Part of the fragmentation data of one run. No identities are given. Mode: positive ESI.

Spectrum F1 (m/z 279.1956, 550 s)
107.086:6 119.086:7 121.101:5 131.086:7 145.101:23 149.024:5 159.117:26 163.112:6 173.132:7 191.107:17 201.164:23 205.123:11 205.159:16 219.139:7 219.174:8 247.169:100 261.185:5 279.195:30

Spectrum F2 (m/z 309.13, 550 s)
81.070:13 105.070:12 107.086:20 119.086:14 121.101:13 133.102:14 157.101:12 161.096:14 171.117:13 175.112:12 217.122:18 227.133:13 231.138:15 249.148:13 277.143:17 291.159:13 291.195:15 309.130:100

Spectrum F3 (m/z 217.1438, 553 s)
79.054:8 81.070:6 83.086:19 93.070:8 97.101:74 107.086:31 111.080:3 125.096:100 135.080:23 153.091:21 157.122:9 171.102:7 185.117:5 203.128:51

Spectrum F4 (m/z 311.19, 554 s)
111.044:4 153.055:9 181.050:5 181.122:3 191.107:5 209.117:100 237.112:82 255.123:17 293.174:8 311.185:6

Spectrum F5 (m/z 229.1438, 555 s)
81.070:3 93.070:5 95.086:17 105.070:5 109.101:14 119.086:16 121.101:4 123.081:6 137.096:56 147.081:12 165.091:100 169.122:12 179.107:8 183.102:4 197.117:7 215.128:4

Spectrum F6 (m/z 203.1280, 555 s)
79.055:8 81.070:6 83.086:19 93.070:7 97.101:75 107.086:29 111.080:3 125.096:100 129.018:8 135.081:17 143.086:4 153.091:15 157.102:3 157.122:7 171.102:5 175.112:3 185.096:3 203.128:29

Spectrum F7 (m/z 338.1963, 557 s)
111.081:2 161.060:8 163.076:2 207.065:19 209.081:4 215.143:3 237.076:5 243.138:12 247.097:2 255.086:3 303.159:12 321.170:100

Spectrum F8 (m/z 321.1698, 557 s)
95.086:7 107.086:9 111.081:10 119.086:9 147.081:6 149.060:8 161.060:35 163.075:11 177.055:7 207.065:45 209.081:12 237.076:11 243.138:10 247.097:7 255.086:10 261.149:9 303.159:24 321.170:100

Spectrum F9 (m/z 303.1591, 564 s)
81.070:12 95.086:12 119.049:58 123.081:13 139.112:29 151.076:13 155.086:12 157.122:17 187.075:13 189.149:14 197.133:38 199.148:17 207.118:10 215.144:82 225.128:63 243.138:100 257.154:10 303.158:10

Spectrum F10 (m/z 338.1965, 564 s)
119.049:15 151.076:4 187.076:4 197.133:9 199.148:4 215.143:37 225.128:19 243.138:100 257.154:4 259.170:2 271.133:3 303.159:15

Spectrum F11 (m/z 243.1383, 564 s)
81.070:15 93.070:8 95.086:20 105.070:15 109.101:12 119.049:100 123.080:15 123.117:9 155.086:17 157.102:12 169.101:14 183.117:10 187.076:29 197.133:37 201.128:12 215.144:61 225.128:23 243.138:82

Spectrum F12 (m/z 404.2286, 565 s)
83.049:6 101.060:16 111.044:48 129.055:30 147.065:8 169.086:8 183.102:14 187.097:100 201.112:16 241.144:30 259.154:3 387.202:73

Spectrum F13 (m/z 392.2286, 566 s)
83.049:8 97.065:6 111.044:66 115.075:33 129.055:13 143.070:72 161.081:26 183.102:11 215.128:100 325.164:2 361.186:5

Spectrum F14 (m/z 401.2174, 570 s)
83.049:10 101.060:43 111.044:94 129.055:83 147.065:25 183.102:34 201.112:100 255.159:7 311.148:2 329.159:3 401.217:4

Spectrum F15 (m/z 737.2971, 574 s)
104.993:80 231.061:6 265.141:60 267.121:9 281.136:5 289.102:100 303.118:3 309.131:56 331.113:12 391.135:47

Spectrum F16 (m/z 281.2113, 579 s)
87.044:14 95.086:12 107.086:9 109.101:7 115.039:100 119.086:7 133.101:18 135.081:15 147.117:9 151.112:12 175.112:8 193.123:23 203.143:7 221.153:8 225.149:12 231.139:7 249.149:17 281.211:21

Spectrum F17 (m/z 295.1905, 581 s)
83.086:39 97.101:25 101.024:45 119.086:21 133.101:37 137.060:36 153.055:28 165.055:48 175.112:42 179.107:50 183.066:35 193.123:100 221.118:91 239.128:58 249.185:36 267.196:95 277.181:26 295.190:22

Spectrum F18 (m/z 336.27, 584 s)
101.023:4 111.008:5 129.018:100 139.002:4 143.034:23 185.081:10

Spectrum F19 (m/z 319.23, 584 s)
101.023:8 111.008:5 129.018:100 139.003:7 143.034:31 157.013:3 171.029:2 185.081:59 217.107:3

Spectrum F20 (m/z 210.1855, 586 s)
83.086:17 128.107:63 210.186:100

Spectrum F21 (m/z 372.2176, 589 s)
93.070:6 105.070:6 157.102:10 197.133:7 225.128:26 243.138:20 249.128:14 263.180:18 271.133:73 289.143:17 291.175:33 295.133:18 309.185:82 319.169:8 337.180:85 354.316:8 355.191:100 372.219:17

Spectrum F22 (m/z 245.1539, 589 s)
79.055:2 81.070:12 105.070:100 107.086:19 119.086:2 121.101:3 129.018:4 143.086:13 153.091:5 157.101:5 159.081:12 185.132:3 199.148:28 209.133:17 227.143:35 245.153:18

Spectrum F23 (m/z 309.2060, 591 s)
83.086:17 115.039:100 133.101:29 137.060:32 147.117:13 151.112:14 153.055:14 165.055:39 175.112:27 179.107:29 193.122:91 197.081:17 221.118:60 225.149:13 249.185:30 253.144:26 277.180:15 281.211:57

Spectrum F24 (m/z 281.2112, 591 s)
83.086:7 87.044:13 95.086:10 109.101:6 115.039:100 119.086:13 133.101:22 137.096:9 147.117:11 151.112:16 161.096:7 175.112:9 179.107:22 193.123:30 207.138:6 211.132:6 249.149:6 281.214:43

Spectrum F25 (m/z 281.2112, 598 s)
81.070:12 87.044:13 93.070:8 95.086:17 107.086:10 109.101:10 115.039:100 119.086:9 121.101:8 133.101:21 135.081:13 147.117:13 151.112:12 175.112:10 193.122:24 225.148:11 249.148:9 249.186:8

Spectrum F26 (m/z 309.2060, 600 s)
85.029:19 115.039:100 119.086:13 133.101:27 137.060:57 151.112:13 165.055:47 175.112:22 179.107:29 193.123:92 197.081:22 221.118:77 225.149:15 249.185:27 253.144:40 277.180:14 281.211:60 309.206:13

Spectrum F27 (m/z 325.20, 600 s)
95.086:22 107.086:24 109.101:18 121.101:17 149.096:57 159.117:16 191.107:28 201.164:31 215.143:21 219.102:18 229.159:54 233.154:23 247.170:39 257.154:26 275.165:82 279.196:100 293.131:22 293.175:38

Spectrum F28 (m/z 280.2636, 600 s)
81.070:80 83.086:47 93.070:22 95.086:100 97.101:34 107.086:27 109.101:59 119.086:22 121.101:26 123.117:34 133.102:35 135.117:22 147.117:23 161.133:23 163.148:19 245.227:62 263.237:67 280.264:38

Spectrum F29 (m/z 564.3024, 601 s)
101.060:100 111.044:10 115.076:9 129.055:6 169.086:2 183.102:5 187.097:5 201.112:3 241.144:4 287.149:6 301.165:45 487.255:4

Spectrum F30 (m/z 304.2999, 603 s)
91.054:25 147.044:1 212.238:15 223.112:1 304.300:100

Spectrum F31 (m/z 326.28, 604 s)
111.044:1 115.039:1 153.055:1 154.058:1 181.050:1 182.053:1 192.111:1 209.118:8 210.121:16 237.112:5 238.116:13 269.138:1 270.142:3 294.179:1 326.284:100

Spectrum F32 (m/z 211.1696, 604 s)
81.070:15 83.049:7 83.086:21 85.101:13 95.086:100 97.101:25 99.081:7 109.065:10 109.101:68 113.060:7 123.081:65 123.117:27 125.060:6 127.075:11 137.096:14 141.091:30 165.164:33 211.169:93

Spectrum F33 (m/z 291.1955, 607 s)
231.175:4 233.154:3 249.185:100 259.169:9 291.197:37

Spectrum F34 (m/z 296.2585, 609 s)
81.070:60 83.086:15 85.101:17 93.070:17 95.086:66 107.086:15 109.101:44 111.081:14 113.096:24 121.101:22 123.117:23 133.101:15 135.117:16 141.128:13 149.133:13 153.128:12 261.222:20 279.232:100

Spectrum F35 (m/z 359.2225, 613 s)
81.070:56 91.054:48 95.086:41 105.070:100 107.086:28 109.101:63 119.086:49 131.086:39 133.101:45 143.086:32 145.101:75 157.102:49 177.091:42 197.133:35 231.138:31 243.138:96 257.154:43 299.201:81

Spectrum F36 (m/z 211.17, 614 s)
81.070:26 83.086:19 85.065:7 85.101:17 95.086:52 97.101:19 98.984:11 109.065:15 109.101:62 113.060:7 123.081:22 123.117:27 127.076:30 137.096:14 141.091:9 155.107:7 165.164:27 211.169:100

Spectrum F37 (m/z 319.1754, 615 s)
101.023:7 111.008:4 119.034:3 129.018:100 139.003:6 143.034:31 157.013:4 171.029:2 185.081:51 217.107:3

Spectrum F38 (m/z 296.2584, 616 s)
81.070:54 83.086:14 93.070:19 95.086:32 107.086:14 109.101:19 121.101:42 123.117:28 135.117:20 139.112:17 141.128:100 153.128:20 183.138:47 243.211:12 251.237:13 261.221:26 279.232:68 296.260:17

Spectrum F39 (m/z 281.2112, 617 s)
81.070:11 87.044:13 95.086:15 109.101:12 115.039:100 119.086:15 121.101:8 133.101:22 135.117:9 137.096:10 147.117:12 151.112:16 175.076:11 179.107:19 193.123:29 231.211:13 249.185:9 263.143:13

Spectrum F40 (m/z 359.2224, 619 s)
81.070:56 91.054:44 93.070:33 95.086:44 105.070:100 107.086:32 109.101:67 119.086:54 131.086:43 133.101:45 143.086:37 145.101:78 157.101:48 177.091:42 197.133:37 243.138:93 257.154:42 299.201:78

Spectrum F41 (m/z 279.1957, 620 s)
95.086:2 119.086:3 131.086:4 145.101:19 149.042:2 159.117:18 163.058:5 163.112:3 173.133:2 177.073:5 191.089:4 191.106:13 201.164:22 205.123:8 219.175:6 247.170:100 279.197:2

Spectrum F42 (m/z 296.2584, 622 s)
79.055:24 81.070:85 83.086:35 93.070:35 95.086:80 97.101:29 107.086:46 109.101:55 121.101:74 123.117:35 127.112:25 135.117:66 149.133:29 233.227:45 243.211:36 246.230:20 261.221:47 279.232:100

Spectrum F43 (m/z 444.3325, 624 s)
87.044:4 89.060:73 93.070:8 119.049:2 121.065:75 133.086:58 147.080:12 149.096:2 165.091:50 177.113:9 209.117:21 227.128:5 233.190:18 271.154:4 277.216:19 315.180:100 321.242:2 427.306:27

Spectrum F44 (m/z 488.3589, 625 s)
87.044:8 89.060:100 93.070:7 121.065:66 133.086:73 147.081:15 149.096:4 165.091:52 177.113:21 209.118:19 233.190:29 253.144:4 271.154:8 277.216:48 315.180:6 321.242:5 359.207:82 471.333:41

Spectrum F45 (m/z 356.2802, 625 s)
89.060:25 93.070:7 121.065:60 133.086:16 139.076:6 147.081:4 165.091:47 183.102:2 209.117:4 227.128:100

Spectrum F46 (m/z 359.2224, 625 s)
81.070:59 91.054:44 93.070:32 95.086:46 105.070:96 107.086:33 109.101:100 119.086:52 131.086:42 133.101:47 143.086:38 145.101:73 157.101:57 177.091:41 197.133:44 243.138:88 257.154:37 299.201:74

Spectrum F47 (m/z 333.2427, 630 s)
81.070:12 91.054:14 95.086:14 105.070:12 107.086:14 109.101:20 119.086:14 133.102:13 159.117:13 173.133:17 187.149:11 215.143:10 259.170:15 259.206:34 283.206:14 301.216:49 315.233:15 333.243:100

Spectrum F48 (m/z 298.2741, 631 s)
81.070:100 83.086:51 85.102:26 93.070:21 95.086:96 97.101:56 107.086:20 109.101:66 111.117:34 121.101:26 123.117:36 133.101:30 137.133:23 151.112:20 155.143:67 245.227:49 263.237:54 281.247:33

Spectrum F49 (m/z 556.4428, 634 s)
85.101:31 87.044:5 89.060:100 97.101:8 101.096:6 111.117:7 115.112:35 117.091:30 133.086:72 173.154:67 175.133:5 177.113:24 221.139:5 231.196:6 371.229:12 447.348:9 539.416:16 556.437:7

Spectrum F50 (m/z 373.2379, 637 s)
95.086:15 105.070:13 143.086:12 155.086:18 157.101:16 159.117:20 169.101:17 171.117:15 183.117:24 197.133:52 211.148:20 225.128:29 239.144:16 253.195:60 281.190:71 313.216:30 341.211:14 373.237:100

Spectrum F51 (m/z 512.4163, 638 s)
85.101:28 87.044:3 89.060:100 97.101:5 99.117:5 111.117:6 113.133:3 117.091:5 133.086:75 177.112:22 221.139:4 239.149:3 257.247:4 283.175:4 301.274:5 327.201:17 447.347:4 495.390:20

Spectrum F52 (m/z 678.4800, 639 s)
85.101:18 87.044:20 89.060:100 121.065:24 131.070:8 133.086:71 135.081:12 147.081:13 149.096:14 163.112:8 165.091:13 177.113:19 209.117:4 235.134:4 247.206:18 291.232:35 447.348:5 661.454:7

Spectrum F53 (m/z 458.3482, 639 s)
85.101:24 87.044:4 89.060:79 93.070:8 121.065:76 133.086:62 147.081:10 163.112:4 165.091:52 177.113:11 209.118:22 227.128:4 247.206:17 271.154:4 291.232:18 315.181:100 441.322:21 447.348:4

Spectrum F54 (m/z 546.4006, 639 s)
85.101:23 87.044:11 89.060:100 93.070:5 121.065:41 133.086:74 147.081:13 149.096:5 165.091:27 177.112:21 191.107:4 209.117:14 247.206:28 291.232:36 315.180:4 335.258:8 403.233:19 529.374:18

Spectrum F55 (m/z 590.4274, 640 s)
85.101:21 87.044:14 89.060:100 121.065:28 131.070:6 133.086:75 135.081:5 147.081:11 149.096:7 165.091:18 177.113:22 209.118:8 247.206:29 291.232:44 335.258:7 447.260:9 573.401:16 590.427:5

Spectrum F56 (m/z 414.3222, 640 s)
85.101:20 89.060:45 91.054:2 93.070:8 121.065:68 133.086:24 147.081:5 165.091:46 177.112:6 183.102:4 209.117:12 227.128:2 247.206:5 271.154:100 291.232:4 397.296:6

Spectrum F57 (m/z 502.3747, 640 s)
85.101:23 87.044:8 89.060:100 93.070:8 121.065:63 133.086:73 147.081:14 149.096:5 165.091:47 177.113:19 209.117:16 247.206:28 271.154:6 291.232:39 315.180:4 335.258:5 359.207:47 485.348:24

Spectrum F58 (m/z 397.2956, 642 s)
85.101:26 89.060:63 91.054:4 93.070:12 95.049:2 119.049:2 121.065:100 133.086:32 147.081:8 149.096:2 165.091:56 177.113:6 183.102:5 209.118:14 227.128:3 247.206:7 271.154:60 291.232:7

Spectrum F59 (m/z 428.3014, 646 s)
87.044:7 117.055:100 121.065:11 135.080:3 147.080:3 153.091:2 161.081:3 165.091:13 221.117:4 233.190:4 277.216:6 299.149:19 428.299:3

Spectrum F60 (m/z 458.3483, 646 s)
85.101:13 87.044:4 89.060:72 93.070:8 103.075:4 121.065:76 133.086:56 135.081:5 147.081:12 149.097:4 165.091:54 177.113:11 209.118:24 227.128:5 247.206:11 291.232:18 315.181:100 441.322:21

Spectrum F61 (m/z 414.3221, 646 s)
85.101:13 89.060:45 91.054:2 93.070:8 121.065:67 133.086:26 147.081:6 165.091:46 177.113:6 183.102:4 209.118:13 227.129:3 247.207:4 271.154:100 291.232:5 396.365:3 397.297:8 414.319:4

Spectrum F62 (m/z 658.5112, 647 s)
83.086:3 85.101:26 87.044:8 89.060:100 97.101:3 99.117:3 111.117:4 117.091:9 131.070:4 133.086:71 177.112:22 221.138:5 227.201:5 315.290:3 447.346:3 459.281:5 641.486:7 658.508:5

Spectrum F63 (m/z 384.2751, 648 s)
105.070:2 117.055:100 121.065:7 133.065:6 135.081:3 149.096:11 165.091:3 177.091:13 255.123:50

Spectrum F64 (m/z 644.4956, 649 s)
85.101:16 87.044:6 89.060:100 97.101:4 99.117:2 111.117:3 117.091:9 131.070:3 133.086:58 177.113:18 213.221:3 221.139:4 257.248:8 301.274:5 447.347:3 459.277:2 627.470:5 644.495:3

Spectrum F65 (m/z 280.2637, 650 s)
81.070:89 83.086:47 93.070:25 95.086:100 97.101:37 107.086:20 109.101:69 119.086:24 121.101:28 123.117:33 133.101:35 135.117:21 147.117:26 149.133:19 161.133:22 245.227:58 263.237:56 280.263:41

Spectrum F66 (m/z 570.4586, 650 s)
85.101:27 87.044:5 89.060:100 97.101:4 99.117:3 111.117:5 117.091:7 133.086:73 177.112:25 221.139:5 227.201:6 271.263:4 283.176:4 315.290:5 371.228:11 447.348:4 553.432:14 570.458:4

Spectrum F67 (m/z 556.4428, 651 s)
85.101:17 87.044:5 89.060:100 97.101:4 99.117:3 111.117:3 117.091:7 131.071:2 133.086:59 169.195:2 177.112:20 213.222:3 221.139:3 257.248:9 283.175:2 301.274:5 371.229:6 539.416:10

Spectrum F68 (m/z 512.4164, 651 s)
85.101:18 87.044:4 89.060:100 97.101:4 111.117:4 117.091:6 133.086:57 177.112:17 213.222:2 221.139:3 257.248:7 283.175:2 301.274:4 327.202:8 447.347:2 495.390:12

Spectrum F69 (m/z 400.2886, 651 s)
81.070:80 83.086:43 93.070:23 95.086:92 97.101:30 107.086:23 109.101:64 119.086:24 121.101:33 123.117:34 133.101:38 135.117:24 147.117:29 161.133:29 245.227:87 263.237:100 280.264:58 351.236:34

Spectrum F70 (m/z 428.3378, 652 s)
81.070:20 83.086:14 85.101:33 89.060:46 93.070:16 95.086:22 97.101:14 109.101:16 117.055:34 121.065:61 121.101:10 133.086:23 165.091:48 209.118:13 271.154:100 319.300:22 336.326:18 428.332:12

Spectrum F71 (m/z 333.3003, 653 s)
81.070:4 83.086:4 85.101:53 89.060:100 95.086:5 97.101:4 107.070:5 109.101:5 121.102:4 133.086:22 151.097:64 173.133:4 189.074:4 213.164:4 255.211:10 273.221:6 283.242:10 301.216:18

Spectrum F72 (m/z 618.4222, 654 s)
85.101:8 87.044:7 89.060:5 117.055:100 121.065:7 131.071:2 133.086:4 135.080:2 147.081:4 149.096:2 161.081:12 165.091:5 209.118:2 247.206:11 291.232:15 335.258:3 618.423:15

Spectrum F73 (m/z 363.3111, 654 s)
85.101:16 89.060:100 97.101:3 107.070:5 133.086:35 151.097:5 177.113:6 195.123:19 363.313:6

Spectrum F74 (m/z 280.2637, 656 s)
81.070:73 83.086:44 95.086:82 97.101:37 107.086:19 109.101:60 114.092:17 121.101:28 123.117:33 133.101:23 135.117:21 147.117:23 149.133:22 161.133:21 163.148:19 245.227:70 263.237:100 280.264:74

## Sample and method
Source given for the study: environmental samples
Instrument: Q Exactive
Preparation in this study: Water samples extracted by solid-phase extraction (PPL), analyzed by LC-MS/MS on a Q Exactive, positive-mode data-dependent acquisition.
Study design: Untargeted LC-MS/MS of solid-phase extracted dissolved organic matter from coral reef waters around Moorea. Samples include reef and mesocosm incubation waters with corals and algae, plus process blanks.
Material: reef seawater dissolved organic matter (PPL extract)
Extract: solid-phase extraction (PPL)
Setting: coral reef, Moorea
Title: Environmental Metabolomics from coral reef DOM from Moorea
